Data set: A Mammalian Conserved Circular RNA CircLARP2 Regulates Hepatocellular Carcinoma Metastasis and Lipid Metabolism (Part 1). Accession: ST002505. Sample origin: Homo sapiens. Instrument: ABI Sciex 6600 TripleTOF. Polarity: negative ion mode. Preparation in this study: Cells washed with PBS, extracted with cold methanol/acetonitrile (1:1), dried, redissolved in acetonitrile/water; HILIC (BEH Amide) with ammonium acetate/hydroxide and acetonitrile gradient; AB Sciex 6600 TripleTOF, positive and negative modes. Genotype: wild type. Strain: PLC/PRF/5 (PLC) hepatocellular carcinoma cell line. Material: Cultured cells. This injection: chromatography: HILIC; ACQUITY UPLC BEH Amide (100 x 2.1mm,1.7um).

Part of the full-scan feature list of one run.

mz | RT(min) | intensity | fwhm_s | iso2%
807.5698 | 2.40 | 1.5e3 | 4 | -
256.1909 | 2.40 | 1.2e3 | 7 | -
793.5446 | 2.41 | 6.6e3 | 8 | -
61.0179 | 2.41 | 4.4e3 | 106 | -
754.5409 | 2.41 | 2.6e3 | 4 | -
281.2515 | 2.41 | 2.5e3 | 10 | -
664.4224 | 2.41 | 1.9e3 | 5 | -
671.4694 | 2.41 | 1.9e3 | 5 | -
753.5360 | 2.41 | 1.6e3 | 3 | -
634.4128 | 2.41 | 1.5e3 | 7 | -
253.2170 | 2.41 | 1.2e3 | 8 | -
698.5121 | 2.42 | 9.9e3 | 5 | -
793.5601 | 2.42 | 6.3e3 | 5 | -
736.4977 | 2.42 | 5.8e3 | 4 | -
778.5622 | 2.42 | 3.7e3 | 7 | -
255.2336 | 2.42 | 2.5e3 | 10 | -
131.0700 | 2.42 | 1.7e3 | 43 | -
478.2952 | 2.42 | 1.3e3 | 17 | -
500.2762 | 2.42 | 1.3e3 | 7 | -
672.4941 | 2.43 | 8.8e3 | 6 | -
687.5276 | 2.43 | 1.9e3 | 4 | -
645.4515 | 2.43 | 1.6e3 | 4 | -
480.3090 | 2.43 | 1.6e3 | 19 | -
199.1689 | 2.43 | 1.5e3 | 28 | -
632.3944 | 2.43 | 1.3e3 | 5 | -
289.0975 | 2.43 | 1.2e3 | 5 | -
159.1030 | 2.43 | 1.1e3 | 11 | -
808.5589 | 2.43 | 1.1e3 | 7 | -
712.5010 | 2.44 | 2.1e3 | 4 | -
138.0187 | 2.44 | 1.8e3 | 18 | -
128.0491 | 2.46 | 2.4e3 | 17 | -
135.0445 | 2.46 | 2.3e3 | 3 | -
676.5073 | 2.46 | 1.5e3 | 6 | -
109.0399 | 2.46 | 1.2e3 | 53 | -
686.4845 | 2.47 | 1.9e3 | 5 | -
676.4947 | 2.47 | 1.5e3 | 7 | -
827.5197 | 2.47 | 1.4e3 | 8 | -
736.5153 | 2.48 | 4.3e3 | 4 | -
662.4783 | 2.48 | 3.4e3 | 5 | 11
119.0494 | 2.48 | 2.0e3 | 44 | -
799.4937 | 2.48 | 1.2e3 | 4 | -
147.0445 | 2.49 | 5.5e3 | 25 | -
365.1135 | 2.49 | 4.6e3 | 9 | -
801.5002 | 2.49 | 1.5e3 | 5 | -
148.0396 | 2.50 | 3.3e3 | 20 | -
772.5885 | 2.51 | 1.5e3 | 5 | -
232.0470 | 2.51 | 1.4e3 | 9 | -
418.0686 | 2.54 | 5.4e3 | 7 | 8
128.0093 | 2.54 | 2.2e3 | 6 | -
391.0506 | 2.55 | 1.5e3 | 7 | -
415.0963 | 2.55 | 1.4e3 | 8 | -
333.0911 | 2.56 | 3.6e3 | 8 | 11
289.1005 | 2.56 | 3.5e3 | 8 | 11
146.9647 | 2.58 | 1.3e3 | 12 | -
660.4243 | 2.59 | 1.4e3 | 5 | -
734.4646 | 2.59 | 1.3e3 | 4 | -
552.2775 | 2.60 | 1.3e3 | 4 | -
577.1611 | 2.60 | 1.2e3 | 5 | -
185.1548 | 2.60 | 1.1e3 | 13 | -
708.4499 | 2.61 | 2.9e3 | 6 | -
634.4072 | 2.61 | 2.3e3 | 6 | -
306.0596 | 2.61 | 2.3e3 | 6 | -
217.0031 | 2.61 | 1.8e3 | 33 | -
200.0554 | 2.63 | 2.8e3 | 7 | -
306.0563 | 2.63 | 2.5e3 | 7 | -
708.4447 | 2.63 | 2.3e3 | 6 | -
107.0360 | 2.63 | 1.5e3 | 9 | -
141.0164 | 2.64 | 4.6e3 | 68 | -
111.0193 | 2.64 | 1.9e3 | 8 | -
325.0659 | 2.64 | 1.2e3 | 6 | -
116.9284 | 2.65 | 3.3e3 | 24 | -
219.1758 | 2.65 | 1.2e3 | 33 | -
761.5823 | 2.66 | 4.5e3 | 12 | -
234.0975 | 2.66 | 2.0e3 | 7 | -
301.1587 | 2.70 | 3.3e3 | 5 | -
608.3555 | 2.70 | 1.7e3 | 4 | -
534.3181 | 2.71 | 3.0e3 | 5 | -
584.3109 | 2.71 | 2.1e3 | 3 | -
112.0507 | 2.72 | 6.4e3 | 8 | -
346.1497 | 2.72 | 3.3e3 | 10 | -
373.1815 | 2.72 | 1.9e3 | 3 | -
518.1470 | 2.72 | 1.3e3 | 5 | -
190.0362 | 2.74 | 5.1e3 | 11 | -
739.5393 | 2.74 | 3.8e3 | 3 | -
311.1588 | 2.74 | 2.9e3 | 6 | -
245.0934 | 2.74 | 2.4e3 | 13 | -
138.0204 | 2.74 | 1.6e3 | 8 | -
330.0588 | 2.74 | 1.6e3 | 6 | -
273.1217 | 2.74 | 1.4e3 | 6 | -
95.9521 | 2.74 | 1.3e3 | 12 | -
321.0934 | 2.75 | 6.6e3 | 14 | -
509.2936 | 2.75 | 2.2e3 | 6 | -
330.0529 | 2.75 | 1.9e3 | 7 | -
508.3069 | 2.75 | 1.8e3 | 4 | -
440.1465 | 2.75 | 1.3e3 | 7 | -
132.8666 | 2.75 | 1.1e3 | 13 | -
554.2842 | 2.76 | 3.7e3 | 4 | -
307.1110 | 2.76 | 3.3e3 | 8 | -
226.1421 | 2.76 | 3.1e3 | 5 | -
272.0696 | 2.76 | 2.9e3 | 5 | -
